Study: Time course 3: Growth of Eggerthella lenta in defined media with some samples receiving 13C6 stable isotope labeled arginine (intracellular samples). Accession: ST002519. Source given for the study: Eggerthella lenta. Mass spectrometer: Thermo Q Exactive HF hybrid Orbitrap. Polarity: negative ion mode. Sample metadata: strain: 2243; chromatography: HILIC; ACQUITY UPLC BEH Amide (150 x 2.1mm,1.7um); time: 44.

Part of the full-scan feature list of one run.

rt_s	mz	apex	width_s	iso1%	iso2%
546	160.8421	1.7e4	12	-	-
546	238.9130	1.5e4	12	-	-
546	146.9277	1.4e4	20	-	-
547	165.0750	5.1e4	4	-	-
547	199.8511	2.4e4	16	-	-
547	207.9313	2.4e4	21	-	-
547	207.9187	2.2e4	17	-	-
547	316.9094	2.0e4	16	-	-
547	166.0785	2.0e4	3	-	-
547	285.9088	1.6e4	19	-	-
547	248.9220	1.7e5	20	-	-
547	372.0308	1.5e5	4	-	-
547	448.0264	5.2e4	5	-	-
547	440.0187	3.4e4	4	38	-
547	449.0293	3.2e4	4	-	-
547	470.0082	2.9e4	5	-	-
547	435.0266	2.2e4	4	42	-
547	471.9556	2.2e4	3	-	-
547	115.9259	2.0e4	8	-	-
547	204.9321	1.9e4	6	-	-
547	471.0116	1.8e4	4	-	-
547	491.9902	1.5e4	4	-	-
547	187.8889	1.5e4	11	-	-
548	373.0343	8.3e4	5	-	-
548	352.0446	8.2e4	4	-	-
548	449.9742	6.3e4	3	-	-
548	450.9772	3.8e4	4	-	-
548	447.1456	1.9e4	3	-	-
548	446.1420	1.7e4	3	-	-
549	115.8972	3.2e4	11	-	-
549	171.9107	3.0e4	21	-	-
549	249.9223	1.8e4	6	-	-
550	132.0302	6.7e4	5	-	-
550	78.9591	4.4e4	20	-	-
550	195.9059	3.8e4	18	-	-
550	90.9336	1.8e4	22	-	-
550	133.0337	3.6e4	5	-	-
550	153.8687	3.4e4	4	-	-
550	254.9265	1.5e4	3	-	-
551	164.9570	1.4e5	16	-	-
551	181.9473	7.5e4	3	-	-
551	161.9137	6.8e4	14	-	-
551	336.8876	4.8e4	2	-	-
551	264.8820	3.9e4	3	-	-
551	284.9161	3.3e4	2	-	-
551	232.9444	3.2e4	4	-	-
551	115.9447	2.2e4	3	-	-
552	216.9285	1.9e5	7	-	-
552	216.8538	7.2e4	4	-	-
552	231.8666	3.4e4	14	-	-
552	179.8922	2.9e4	2	-	-
552	217.8542	2.5e4	2	-	-
552	124.9550	1.4e4	25	-	-
553	237.8977	1.9e5	3	-	-
553	289.8691	5.5e4	2	-	-
553	387.8464	5.4e4	12	-	-
553	346.8428	4.5e4	3	-	-
553	259.8586	4.4e4	3	-	-
553	212.0177	2.2e4	28	-	-
553	233.1547	2.1e4	17	-	-
553	510.8597	2.1e5	12	-	-
553	194.9379	1.9e5	3	-	-
553	198.8934	1.2e5	14	-	-
553	608.8371	1.0e5	12	-	-
553	152.0023	7.2e4	5	-	-
553	179.8845	5.2e4	13	-	-
553	196.8438	5.1e4	12	-	-
553	392.8492	3.6e4	12	-	-
553	334.8801	2.9e4	12	-	-
553	639.7670	2.4e4	5	-	-
553	166.9751	2.2e4	3	-	-
553	428.8566	1.9e4	12	-	-
553	68.0142	1.8e4	72	-	-
554	512.8233	1.7e5	9	-	-
554	586.8551	1.7e5	9	-	-
554	194.9555	1.2e5	10	-	-
554	73.2327	7.6e4	10	-	-
554	684.8320	7.2e4	8	-	-
554	392.9050	6.8e4	10	-	-
554	292.9392	6.7e4	10	-	-
554	390.7593	1.7e4	6	-	-
555	158.9254	1.3e5	10	-	-
555	414.8463	6.4e4	8	-	-
555	490.8822	2.8e4	8	-	-
555	178.9402	6.9e4	9	-	-
555	148.0438	6.5e4	147	-	-
555	80.9633	4.2e4	8	-	-
555	374.8385	3.4e4	9	-	-
555	97.7257	2.3e4	10	-	-
555	62.9640	2.1e4	8	-	-
556	276.8612	2.0e5	8	14	-
556	130.0510	1.7e5	26	-	-
556	73.2313	1.0e5	10	-	-
556	610.8002	7.8e4	9	-	-
556	782.8084	3.1e4	8	-	-
556	98.9560	2.3e4	12	-	-
556	117.0219	2.1e4	9	-	-
556	398.8868	1.8e4	8	-	-
557	176.9806	5.3e4	8	-	-
557	78.9558	2.8e4	8	-	-
